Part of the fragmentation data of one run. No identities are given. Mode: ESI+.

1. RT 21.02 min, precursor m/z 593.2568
591.250   100
395.281   18

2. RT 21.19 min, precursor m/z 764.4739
363.216   100
381.222   92
364.229   17
382.229   14
165.128   13
181.087   11
331.186   10
345.204   10
313.177   10
365.263   8
264.159   8
713.481   7
147.122   7
329.186   7
219.173   6
167.072   6
335.206   6
287.244   6
261.151   5

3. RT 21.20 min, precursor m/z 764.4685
363.215   100
381.225   80
382.223   21
364.222   17
165.125   10
181.093   9
331.201   7
181.127   7
367.271   6
349.226   5
137.131   5
398.234   4
182.075   4

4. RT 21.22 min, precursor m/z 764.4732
363.215   100
381.225   82
382.231   19
364.217   18
331.187   8
345.208   8
349.237   7
181.084   7
137.135   6
165.126   5
365.222   5
346.210   4

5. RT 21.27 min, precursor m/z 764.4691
363.212   100
381.225   87
382.228   22
364.213   19
181.084   10
165.125   7
137.131   7
331.186   6
345.205   6
367.250   6

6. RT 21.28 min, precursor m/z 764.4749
363.215   100
381.221   78
382.225   20
364.220   16
165.126   10
181.085   9
367.244   7
331.185   7
349.244   6
181.123   5
365.219   5
345.204   5

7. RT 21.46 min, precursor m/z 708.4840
673.462   100
674.476   43
307.226   33
349.232   18
308.223   12
655.454   11
675.502   10
655.544   9
367.250   8
350.229   8
299.193   7
528.457   7
317.227   7
342.311   6
656.456   6
691.476   6
289.229   6
521.457   6
305.259   5

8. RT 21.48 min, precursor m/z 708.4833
673.459   100
674.461   52
307.225   26
655.445   23
349.233   21
656.437   16
289.213   15
367.251   15
317.204   14
331.226   14
350.232   10
675.469   8
325.239   8
691.485   8
189.120   7
333.220   6
266.086   6
431.078   6
656.606   6
673.847   6
161.122   6
368.282   6
351.320   5
656.523   5

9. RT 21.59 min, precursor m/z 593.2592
533.257   100
534.236   36
534.271   35
237.188   33

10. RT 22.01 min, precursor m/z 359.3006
71.084   100
85.100   72
95.086   66
109.103   35
83.086   31
81.071   28
123.118   23
67.053   22
97.102   22
111.115   21
267.265   19
341.305   13
69.071   12
99.115   11
57.069   7
285.306   7
268.273   6
103.078   5
85.068   5
151.168   5
125.128   5
89.059   5
137.130   5
127.149   5
343.299   5
113.134   4
99.079   4
96.090   4

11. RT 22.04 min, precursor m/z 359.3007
71.085   100
85.100   80
95.086   78
109.101   42
83.085   34
81.069   33
267.266   29
97.100   26
67.054   23
111.116   22
123.114   20
341.301   19
69.069   16
99.117   14
113.133   9
137.133   8
342.301   8
125.131   8
89.060   7
96.091   7
268.270   7
285.273   6
249.252   6
112.122   5
151.151   5
84.087   5
86.104   5
127.148   4

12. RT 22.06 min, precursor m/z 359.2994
95.084   100
85.101   85
71.085   79
97.101   46
81.071   41
109.103   34
83.083   29
67.055   29
69.069   24
111.116   19
267.269   19
99.115   18
341.300   18
123.118   14
137.132   14
96.087   13
86.107   9
285.280   9
72.088   8
249.255   7
113.136   7
57.069   6
151.145   6
79.054   5
110.114   5
303.280   5
127.149   5
141.162   5

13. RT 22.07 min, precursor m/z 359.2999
71.085   100
95.085   95
85.101   93
81.068   47
267.262   38
97.101   35
83.085   34
109.101   31
69.067   29
123.118   25
111.114   21
67.054   19
96.090   17
341.305   16
99.118   15
137.131   14
72.088   14
103.074   11
285.275   8
303.284   7
127.146   6
82.075   6
151.151   6
86.102   5
121.100   5

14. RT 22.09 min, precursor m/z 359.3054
71.085   100
85.101   99
95.087   66
109.102   47
81.068   42
97.100   28
267.266   23
99.117   20
123.118   19
111.118   18
83.085   17
341.300   16
69.069   16
110.106   12
285.282   11
342.309   8
67.056   8
268.286   7
113.131   7
89.061   7
285.326   6
86.104   6
137.133   6
93.071   6
96.088   5
85.063   5
75.047   5
84.094   5

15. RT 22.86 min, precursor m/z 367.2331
175.146   100
147.116   60
299.201   53
133.100   51
211.144   45
107.085   35
119.087   33
121.098   31
253.194   29
197.132   29
271.202   27
105.069   27
145.099   25
161.133   24
93.069   23
95.086   23
281.187   19
173.133   19
109.100   19
81.069   18
289.215   17
331.218   16
215.147   16
135.116   14
185.128   14
123.117   13
131.083   13
183.117   13

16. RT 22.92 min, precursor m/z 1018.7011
367.245   100
368.249   29
349.232   12

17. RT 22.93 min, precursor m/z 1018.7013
367.247   100
368.247   22
349.234   10
369.253   4

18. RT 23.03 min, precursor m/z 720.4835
319.225   100
320.225   20
685.460   12
349.230   11
320.283   10
685.534   10
367.234   10
686.433   7
331.219   6
350.248   6
287.200   5
235.120   5
317.209   5
337.224   5
465.226   5
313.259   4

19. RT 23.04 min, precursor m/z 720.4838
319.226   100
320.227   21
349.237   16
685.454   12
367.248   8
331.213   7
321.228   6
350.231   6
301.198   6
686.476   5
332.225   5
285.221   4
299.266   4

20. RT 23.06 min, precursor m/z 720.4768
319.224   100
320.228   14
349.236   13
685.449   11
320.270   9
367.242   8
317.204   6
686.457   5

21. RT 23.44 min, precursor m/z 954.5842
613.481   100
335.253   62
614.486   42
337.270   19
595.460   17
259.204   11
336.259   11
261.219   10
333.237   10
163.059   10
615.569   8
615.489   7
351.221   7
274.210   7
596.470   7
107.079   7
614.728   6
203.197   5
271.288   5
335.407   5
338.277   5
323.248   5

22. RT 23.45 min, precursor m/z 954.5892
613.481   100
335.256   92
614.483   43
336.264   33
261.220   14
595.465   13
163.065   12
337.272   10
259.201   9
615.488   9
333.239   8
596.477   8
337.230   7
315.235   7
259.252   6
613.678   6
950.354   6
91.038   5
333.281   5
177.185   5
396.165   5
133.103   5
503.367   5
614.658   5

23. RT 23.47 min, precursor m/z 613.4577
335.254   100
261.219   46
337.268   43
336.257   40
333.243   40
175.149   34
596.465   31
529.424   30
262.216   27
81.068   25
149.127   24
241.204   24
334.248   24
259.229   23
279.206   23
489.390   21
159.120   21
491.362   21
595.465   20
254.218   19
503.360   19
504.413   19
227.154   18

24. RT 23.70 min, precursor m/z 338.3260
97.101   100
69.069   87
83.085   77
111.116   68
121.099   62
95.086   53
81.069   49
71.085   47
114.090   45
100.074   41
86.058   35
93.070   30
111.081   29
97.063   28
135.117   28
109.101   27
128.107   26
107.085   26
123.117   24
163.145   23
85.101   22
125.097   22
303.298   19
142.120   19
149.134   17
139.109   16
72.083   16
125.134   15

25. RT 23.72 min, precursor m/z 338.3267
83.085   100
69.070   76
97.100   72
95.085   47
111.116   47
109.102   39
100.075   38
111.082   35
114.092   34
128.105   28
107.085   28
71.086   27
81.070   27
121.100   25
135.118   23
97.066   23
149.133   20
85.101   18
67.055   18
123.116   17
93.069   17
86.060   16
139.112   16
125.096   15
142.121   13
125.132   12
163.145   10
184.173   10

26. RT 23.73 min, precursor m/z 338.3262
83.085   100
97.100   98
69.069   69
95.085   55
114.090   47
71.086   45
100.075   45
81.070   38
135.116   38
121.099   37
111.117   35
111.079   32
85.101   31
128.107   30
149.130   28
107.086   27
109.101   24
142.121   23
125.097   22
123.115   20
97.065   19
93.070   16
86.061   15
67.054   13
163.148   13
125.131   13
153.126   11
72.081   10

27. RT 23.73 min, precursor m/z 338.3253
83.085   100
69.070   89
97.100   89
95.084   65
71.085   55
81.070   50
114.090   47
111.079   45
111.117   42
109.101   40
135.116   36
97.065   35
100.076   31
121.101   29
85.100   28
86.058   24
142.123   22
123.116   21
163.145   21
125.095   20
149.132   20
67.056   17
93.070   17
303.297   15
128.106   15
139.111   15
125.133   15
83.049   12

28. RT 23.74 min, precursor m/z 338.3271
83.085   100
97.100   88
69.070   80
95.085   57
114.091   49
100.074   46
71.085   44
81.068   43
109.101   42
111.114   42
135.115   31
121.100   31
85.101   29
97.063   23
128.104   20
125.097   18
149.134   18
111.081   18
142.123   18
107.087   17
86.061   17
139.110   14
123.117   14
156.136   14
67.054   13
163.146   13
72.082   12
84.084   11

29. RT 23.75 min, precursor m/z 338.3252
69.069   100
83.085   93
97.099   89
95.086   65
71.084   50
111.117   44
121.100   44
100.075   40
81.069   35
111.081   30
109.101   29
135.116   28
128.106   27
97.065   27
149.131   26
67.052   25
114.091   24
125.096   23
107.084   23
86.058   20
142.123   19
85.100   18
321.320   17
139.112   15
123.117   15
93.070   15
163.147   14
181.158   14

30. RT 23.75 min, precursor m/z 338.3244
69.070   100
97.101   87
83.087   56
71.086   49
135.117   46
81.069   46
95.086   44
100.075   43
121.100   36
111.118   36
111.079   31
109.102   30
85.100   30
114.090   29
128.105   29
149.132   29
86.059   27
93.069   27
177.163   27
107.086   27
67.053   24
97.063   20
123.117   17
163.153   17
125.130   16
156.140   14
153.123   14
142.124   13

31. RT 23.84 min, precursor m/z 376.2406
292.196   100
293.186   91
302.181   88
114.866   56
218.121   40
209.127   33
293.338   33
274.215   30

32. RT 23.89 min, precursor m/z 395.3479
376.255   100
377.263   73
378.262   23
81.069   19
159.118   15
293.189   10
135.113   8
123.116   8
161.132   8
376.389   7
67.049   7
147.116   6
173.135   6
303.188   6
199.125   5
69.070   5

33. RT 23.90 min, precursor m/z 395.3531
376.258   100
377.259   79
95.086   19
378.253   18
159.115   15
105.070   9
81.069   8
93.070   8
173.125   8
135.115   7
159.143   7
71.084   7
109.100   7
203.188   7
160.135   6
133.101   6
139.137   6
177.185   6
145.100   5
149.131   5
302.178   5
358.250   5
112.120   5
289.269   5
69.067   5
108.085   5
376.398   4
157.099   4

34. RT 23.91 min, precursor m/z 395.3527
376.259   100
377.260   67
159.115   11
81.069   10
109.105   10
378.267   9
71.088   8
133.099   7
293.179   7
175.146   6
287.281   6
95.089   6
199.150   6
91.054   6
85.099   5
327.309   4

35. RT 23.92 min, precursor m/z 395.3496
376.257   100
377.264   78
147.115   16
95.085   15
97.100   14
159.114   14
135.118   11
109.099   11
133.101   10
119.079   9
81.068   9
107.084   9
69.067   8
121.104   8
378.253   8
203.177   7
293.187   7
123.112   6
79.050   6
145.098   6
242.216   6
160.123   5
91.053   5
275.274   5

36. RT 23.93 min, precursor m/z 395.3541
376.255   100
377.266   83
159.117   16
378.262   14
147.117   13
95.083   12
122.109   10
111.124   10
133.097   10
161.130   8
108.102   7
69.069   7
121.098   7
293.247   7
81.067   6
105.065   6
175.144   6
289.281   5
97.101   5
119.100   5
149.128   5

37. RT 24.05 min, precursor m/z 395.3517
376.259   100
377.263   67
81.068   21
159.117   20
161.126   13
145.105   12
133.098   10
147.117   9
69.070   9
85.100   8
121.102   8
379.262   8
97.102   7
71.084   7
378.263   7
215.183   7
149.131   6
243.198   6
199.152   6
109.099   6
177.159   6
93.070   5
148.117   5
380.114   5

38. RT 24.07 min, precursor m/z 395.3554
377.256   100
376.258   90
395.359   21
81.070   18
109.096   17
159.114   16
131.082   13
378.257   10
302.163   9
227.191   8
145.101   8
107.095   8
97.103   8
133.100   7
147.114   7
83.085   6
161.131   6
165.980   6
67.050   6
69.069   6
149.152   6
111.116   6
135.116   6
121.102   5
95.087   5
173.138   5
255.202   5

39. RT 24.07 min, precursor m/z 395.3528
377.257   100
376.262   92
81.070   17
95.086   16
145.105   16
71.086   14
159.114   14
199.145   12
378.269   12
147.116   12
157.101   12
134.102   9
97.099   9
121.104   9
160.114   8
119.091   8
105.068   8
145.133   8
136.135   8
201.126   8
67.054   8
213.177   7
125.136   7
235.243   7
69.068   7
141.165   7
93.067   6
151.100   6

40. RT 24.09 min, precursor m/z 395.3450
376.256   100
377.261   58
378.257   21
145.103   17
159.113   14
81.069   13
85.108   12
133.100   12
95.085   10
111.114   8
213.154   8
149.133   7
123.143   7
275.305   6
135.124   6
97.106   6
147.116   6
199.143   6
121.121   5
322.118   5
107.089   5
93.088   5
160.115   5
123.116   5

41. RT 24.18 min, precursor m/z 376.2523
376.258   100
302.179   17
293.181   11
292.206   10
303.199   6
209.129   6

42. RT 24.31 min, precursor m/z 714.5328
534.488   100
696.534   49
516.475   47
697.540   38
262.252   34
535.486   28
696.626   21
517.485   18
504.485   17
505.469   14
518.478   13
519.496   8
536.503   8
272.254   7
698.526   7
188.072   6
536.350   6
615.985   6

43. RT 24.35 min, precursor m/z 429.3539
411.355   100
81.068   97
271.201   91
95.084   90
175.109   79
412.358   78
235.238   70
71.085   69
149.101   69
313.277   69
109.095   57
225.161   57
201.157   48
119.030   47
121.106   46
151.103   46
147.105   44
177.124   44
97.102   43
189.118   43

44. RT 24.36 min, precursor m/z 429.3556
71.082   100
393.338   84
155.110   78
81.069   77
95.083   77
411.370   77
159.116   75
149.133   73
109.104   73
93.074   65
111.115   63
271.255   62
176.120   52
231.163   52
107.084   51
123.112   50
124.126   48
227.169   48
157.124   47
303.235   46
156.110   43
177.179   43
69.067   42
249.173   41
351.288   41
247.160   38

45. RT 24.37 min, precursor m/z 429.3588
95.085   100
411.363   80
159.117   70
109.101   66
137.129   61
393.341   55
175.112   45
177.163   40
123.124   37
85.097   34
71.085   34
395.372   33
225.162   32
69.070   31
412.372   31
269.300   30
111.114   29
135.117   28
176.137   28

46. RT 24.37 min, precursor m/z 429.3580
81.068   100
411.378   87
393.341   79
175.114   76
95.087   70
71.083   70
105.068   68
67.054   66
107.093   57
149.108   57
411.462   52
109.104   46
137.140   45
203.206   44
178.156   42
248.227   41

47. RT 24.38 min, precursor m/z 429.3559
411.362   100
175.108   83
109.096   67
393.355   66
215.143   55
412.368   49
95.085   42
121.117   42
123.118   41
71.082   39
135.112   37
173.133   37
69.068   37
159.115   34
315.256   34
225.148   31
313.269   31
257.177   31

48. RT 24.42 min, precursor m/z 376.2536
376.255   100
302.188   14
293.204   11
292.209   10
282.294   7

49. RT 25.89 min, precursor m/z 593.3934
389.228   100
390.236   21
391.237   7
145.104   4

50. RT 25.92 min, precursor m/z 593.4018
389.229   100
390.239   27
389.358   9
391.236   8

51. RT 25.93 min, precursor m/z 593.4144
389.231   100
390.234   22

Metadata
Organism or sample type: Eremophila grandiflora
MS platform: micrOTOF-Q II
Phylogenetic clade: h11
Material: leaf extract
Setting: eremean
Dataset: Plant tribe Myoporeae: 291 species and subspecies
